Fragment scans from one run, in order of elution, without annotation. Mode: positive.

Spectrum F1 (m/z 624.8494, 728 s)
strong (>30%): 216.9244 226.9509 622.0309
medium (5-30%): 158.9644 218.9261 393.9640 413.9747 455.9836 475.9977 477.9958 540.0056 558.0208 622.9587 623.0283

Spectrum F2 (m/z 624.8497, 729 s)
strong (>30%): 622.0313
medium (5-30%): 158.9619 200.9560 216.9230 218.9090 226.9517 413.9849 477.9878 540.0008 623.0278
weak (<5%): 226.9057 393.9788 455.9654 475.9922

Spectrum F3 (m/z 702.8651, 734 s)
strong (>30%): 226.9510
medium (5-30%): 158.9641 362.9237 430.9089
weak (<5%): 227.9560 294.9388

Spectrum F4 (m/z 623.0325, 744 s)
strong (>30%): 477.9880 540.0062 558.0133 623.0323
medium (5-30%): 331.9536 351.9637 353.9495 393.9705 413.9787 415.9597 455.9895 457.9742 475.9931 541.0040

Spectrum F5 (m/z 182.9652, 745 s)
strong (>30%): 97.9663 116.9715 131.9753 148.9624
medium (5-30%): 113.9618 117.9778 132.9636 133.9615 136.9515 141.9574 148.9261 149.9786 154.9965 159.9702

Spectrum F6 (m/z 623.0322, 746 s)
strong (>30%): 477.9886 540.0071 623.0333
medium (5-30%): 331.9544 351.9537 353.9521 373.9701 393.9669 413.9735 415.9785 455.9848 475.9899 541.0123 558.0169

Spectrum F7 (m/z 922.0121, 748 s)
strong (>30%): 922.0060
medium (5-30%): 301.1400 789.9978
weak (<5%): 133.0935 163.1349 259.1288 326.0018 421.9010 754.9869 789.9017 791.0110

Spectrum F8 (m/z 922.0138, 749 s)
strong (>30%): 922.0109
medium (5-30%): 301.1367 302.1443 484.8426 644.0173 821.5403
weak (<5%): 288.9043

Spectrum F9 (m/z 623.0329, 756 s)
strong (>30%): 477.9882 540.0038 558.0195 623.0320
medium (5-30%): 289.9424 331.9532 351.9561 393.9712 413.9745 415.9729 455.9881 457.9846 475.9954 541.0104

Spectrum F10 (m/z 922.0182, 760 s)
strong (>30%): 922.0089
medium (5-30%): 301.1437
weak (<5%): 178.9825 301.0479 302.1479 426.2456 555.8035 565.9968 644.0039 677.9662 686.0767 705.9789 790.0007 791.0143

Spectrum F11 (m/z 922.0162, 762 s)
strong (>30%): 922.0129
medium (5-30%): 301.1389 789.9968
weak (<5%): 178.9838 302.1326 565.9704 617.0624 621.9883 622.0491 677.9897 713.9552 730.3261 745.1385 790.9963

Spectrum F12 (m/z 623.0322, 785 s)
strong (>30%): 477.9896 540.0054 558.0174 623.0325
medium (5-30%): 289.9411 331.9538 351.9594 393.9698 413.9771 415.9732 455.9846 457.9844 475.9939 541.0064

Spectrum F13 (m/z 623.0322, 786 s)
strong (>30%): 477.9890 540.0063 558.0176 623.0320
medium (5-30%): 289.9397 331.9539 351.9599 393.9670 413.9789 415.9711 455.9877 457.9850 475.9945 541.0121

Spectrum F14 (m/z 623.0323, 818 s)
strong (>30%): 477.9904 540.0071 558.0202 623.0324
medium (5-30%): 289.9445 331.9527 351.9568 393.9695 413.9763 415.9736 455.9878 457.9831 475.9933 541.0083

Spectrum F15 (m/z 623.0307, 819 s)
strong (>30%): 477.9898 540.0056 558.0167 623.0327
medium (5-30%): 289.9434 331.9539 351.9614 393.9692 413.9760 415.9723 455.9866 457.9824 475.9945 541.0105

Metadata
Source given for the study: animalia
MS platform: maXis
Preparation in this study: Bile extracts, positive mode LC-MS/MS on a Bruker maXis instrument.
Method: positive mode LC-MS/MS, maXis
Material: bile
Study: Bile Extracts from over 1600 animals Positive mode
